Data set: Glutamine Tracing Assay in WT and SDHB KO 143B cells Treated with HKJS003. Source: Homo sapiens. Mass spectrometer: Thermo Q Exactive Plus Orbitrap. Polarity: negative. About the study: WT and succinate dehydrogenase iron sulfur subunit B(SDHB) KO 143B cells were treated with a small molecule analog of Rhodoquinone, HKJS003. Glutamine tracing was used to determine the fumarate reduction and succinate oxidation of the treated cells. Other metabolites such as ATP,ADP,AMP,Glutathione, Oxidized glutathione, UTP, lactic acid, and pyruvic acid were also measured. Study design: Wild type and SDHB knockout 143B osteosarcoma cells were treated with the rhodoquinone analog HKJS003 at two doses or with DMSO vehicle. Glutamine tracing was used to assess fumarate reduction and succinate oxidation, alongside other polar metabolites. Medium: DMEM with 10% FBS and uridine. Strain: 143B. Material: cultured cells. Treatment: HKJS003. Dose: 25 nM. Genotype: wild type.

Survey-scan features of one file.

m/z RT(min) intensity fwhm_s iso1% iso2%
99.008 11.09 5.3e4 9 - -
194.057 11.11 5.2e4 7 - -
72.992 11.13 5.7e4 9 - -
117.020 11.16 2.0e5 6 - -
182.056 11.16 6.3e4 12 - -
153.066 11.16 6.2e4 14 - -
168.041 11.16 6.2e4 12 - -
137.071 11.16 5.8e4 17 - -
300.011 11.16 5.3e4 20 - -
360.971 11.18 1.9e5 25 - -
207.088 11.18 8.4e4 9 - -
92.032 11.18 7.3e4 12 - -
339.993 11.21 1.4e5 23 38 -
129.038 11.21 7.4e4 80 - -
150.001 11.21 6.5e4 10 - -
90.026 11.21 5.6e4 12 - -
117.019 11.23 1.5e5 4 - -
481.978 11.23 5.5e4 17 - -
125.060 11.23 5.2e4 6 - -
482.976 11.26 1.1e5 16 12 -
151.039 11.26 8.3e4 9 - -
141.055 11.26 7.3e4 7 - -
136.961 11.26 5.7e4 7 - -
130.050 11.26 5.5e4 7 - -
140.071 11.28 6.1e4 28 - -
160.892 11.28 5.9e4 7 - -
458.949 11.28 5.4e4 25 - -
197.083 11.30 6.5e4 6 - -
369.000 11.31 5.8e4 22 - -
117.020 11.33 2.6e5 6 - -
343.066 11.33 8.8e4 40 - -
108.032 11.33 8.0e4 9 - -
106.048 11.33 7.6e4 13 - -
168.041 11.33 7.5e4 6 - -
136.990 11.33 6.9e4 14 - -
170.996 11.33 6.8e4 9 - -
93.000 11.33 6.3e4 12 - -
99.008 11.33 6.1e4 13 - -
200.173 11.33 6.0e4 12 - -
161.913 11.33 5.9e4 25 - -
112.998 11.33 5.7e4 9 - -
136.039 11.35 6.4e4 19 - -
92.928 11.35 5.1e4 13 - -
177.022 11.38 8.2e4 13 - -
116.079 11.38 6.9e4 33 - -
99.044 11.38 6.4e4 13 - -
375.038 11.40 1.9e5 48 - -
131.082 11.40 1.1e5 17 - -
151.039 11.42 7.2e4 15 - -
372.017 11.42 5.4e4 36 - -
182.964 11.45 8.8e4 202 - -
176.941 11.45 6.7e4 28 - -
140.034 11.45 5.7e4 10 - -
95.060 11.45 5.5e4 9 - -
130.050 11.45 5.4e4 13 - -
136.961 11.45 5.1e4 7 - -
141.055 11.45 5.1e4 6 - -
127.039 11.50 5.9e4 32 - -
407.010 11.50 5.6e4 42 - -
140.965 11.50 5.2e4 10 - -
370.021 11.50 3.1e5 39 - -
118.004 11.52 1.1e5 20 - -
144.019 11.52 8.3e4 20 - -
197.083 11.52 7.3e4 28 - -
422.088 11.52 6.6e4 10 - -
139.014 11.52 6.2e4 36 - -
167.045 11.52 5.5e4 16 - -
149.071 11.52 5.2e4 9 - -
117.020 11.55 2.6e5 16 - -
76.003 11.55 1.7e5 28 - -
212.057 11.55 9.8e4 30 - -
220.084 11.55 9.7e4 13 - -
174.041 11.55 8.8e4 20 - -
123.038 11.55 7.7e4 23 - -
215.068 11.55 7.4e4 17 - -
164.057 11.55 7.2e4 10 - -
186.042 11.55 7.2e4 7 - -
92.032 11.55 7.0e4 35 - -
136.014 11.55 6.9e4 13 - -
215.057 11.55 6.9e4 17 - -
181.051 11.55 6.3e4 7 - -
124.014 11.55 6.2e4 10 - -
174.030 11.55 6.2e4 12 - -
119.043 11.55 6.2e4 20 - -
143.045 11.55 6.0e4 12 - -
190.081 11.55 5.7e4 13 - -
186.157 11.55 5.6e4 61 - -
134.054 11.55 5.4e4 12 - -
188.046 11.55 5.3e4 7 - -
192.089 11.55 5.1e4 13 - -
136.990 11.57 5.6e4 7 - -
371.018 11.57 5.4e4 36 - -
95.916 11.59 2.0e5 29 - -
131.084 11.59 9.9e4 19 - -
168.041 11.59 9.2e4 16 - -
401.993 11.59 8.8e4 36 - -
176.065 11.59 7.6e4 23 - -
182.056 11.59 7.0e4 30 - -
153.066 11.59 6.9e4 10 - -
137.071 11.59 6.8e4 33 - -
197.058 11.59 6.8e4 25 - -
217.084 11.59 6.6e4 9 - -
188.082 11.59 6.3e4 16 - -
170.996 11.59 6.3e4 25 - -
163.051 11.59 6.1e4 17 - -
195.067 11.59 6.0e4 13 - -
122.054 11.59 5.3e4 10 - -
344.063 11.59 5.3e4 42 - -
160.070 11.62 8.6e4 29 - -
192.077 11.62 8.1e4 44 - -
131.043 11.62 7.8e4 20 - -
158.054 11.62 7.7e4 20 - -
186.067 11.62 7.5e4 25 - -
135.038 11.62 7.4e4 23 - -
141.066 11.62 7.4e4 35 - -
231.100 11.62 7.2e4 10 - -
121.059 11.62 7.2e4 15 - -
149.082 11.62 6.6e4 7 - -
89.036 11.62 6.2e4 20 - -
170.072 11.62 6.1e4 15 - -
245.079 11.62 5.3e4 6 - -
376.035 11.64 1.3e5 39 - -
338.049 11.64 1.2e5 41 6 -
206.068 11.64 6.6e4 19 - -
112.998 11.64 5.8e4 12 - -
140.071 11.64 5.7e4 13 - -
200.173 11.64 5.5e4 7 - -
94.003 11.67 3.2e5 16 - -
115.014 11.67 1.9e5 17 - -
104.024 11.67 1.3e5 19 - -
109.003 11.67 1.0e5 15 - -
119.035 11.67 8.6e4 32 - -
122.071 11.67 7.9e4 17 - -
112.003 11.67 7.9e4 15 - -
84.027 11.67 7.5e4 26 - -
136.891 11.67 6.3e4 17 - -
108.027 11.67 6.0e4 6 - -
136.961 11.67 5.8e4 25 - -
156.041 11.67 5.7e4 17 - -
203.068 11.67 5.7e4 13 - -
94.040 11.69 9.1e4 20 - -
136.949 11.69 8.9e4 90 - -
187.073 11.69 8.2e4 41 - -
216.928 11.69 7.9e4 39 - -
121.003 11.69 6.2e4 7 - -
106.048 11.69 6.2e4 23 - -
99.008 11.69 5.2e4 20 - -
221.068 11.69 5.1e4 26 - -
199.098 11.72 6.7e4 28 - -
141.055 11.72 5.8e4 19 - -
162.893 11.76 1.1e5 61 - -
159.893 11.76 7.4e4 42 - -
117.020 11.79 2.1e5 6 - -
153.091 11.79 8.8e4 100 - -
156.894 11.79 6.7e4 48 - -
151.039 11.79 6.6e4 41 - -
131.043 11.79 6.6e4 13 - -
116.079 11.79 6.3e4 23 - -
186.067 11.79 5.3e4 10 - -
186.041 11.79 5.3e4 6 - -
217.084 11.79 5.2e4 13 - -
160.892 11.81 8.3e4 38 - -
94.040 11.81 7.1e4 9 - -
196.910 11.81 6.0e4 12 - -
93.045 11.81 6.0e4 23 - -
215.068 11.81 5.4e4 9 - -
200.173 11.81 5.2e4 7 - -
117.020 11.86 1.6e5 4 - -
158.892 11.86 6.0e4 6 - -
579.028 11.86 2.7e5 12 18 6
136.891 11.88 7.0e4 35 - -
135.038 11.88 5.4e4 6 - -
125.060 11.88 5.1e4 12 - -
274.881 11.89 5.6e4 99 - -
117.020 11.93 1.2e5 6 - -
161.913 11.93 7.1e4 35 - -
224.916 11.93 5.6e4 70 - -
194.057 12.05 6.3e4 10 - -
131.043 12.05 6.2e4 9 - -
168.077 12.05 6.0e4 12 - -
127.039 12.05 5.7e4 39 - -
144.019 12.08 7.7e4 17 - -
160.070 12.08 7.0e4 20 - -
169.123 12.08 7.0e4 75 - -
187.081 12.08 6.7e4 9 - -
196.910 12.08 6.7e4 9 - -
150.001 12.08 5.8e4 44 - -
181.072 12.08 5.6e4 10 - -
171.030 12.08 5.2e4 6 - -
123.067 12.10 6.0e4 10 - -
117.020 12.13 3.2e5 13 - -
170.046 12.13 1.3e5 12 - -
123.038 12.13 1.1e5 36 - -
164.065 12.13 9.5e4 29 - -
180.041 12.13 9.0e4 9 - -
197.058 12.13 8.9e4 10 - -
106.036 12.13 8.2e4 10 - -
176.941 12.13 8.2e4 51 - -
139.014 12.13 7.9e4 13 - -
122.071 12.13 7.4e4 25 - -
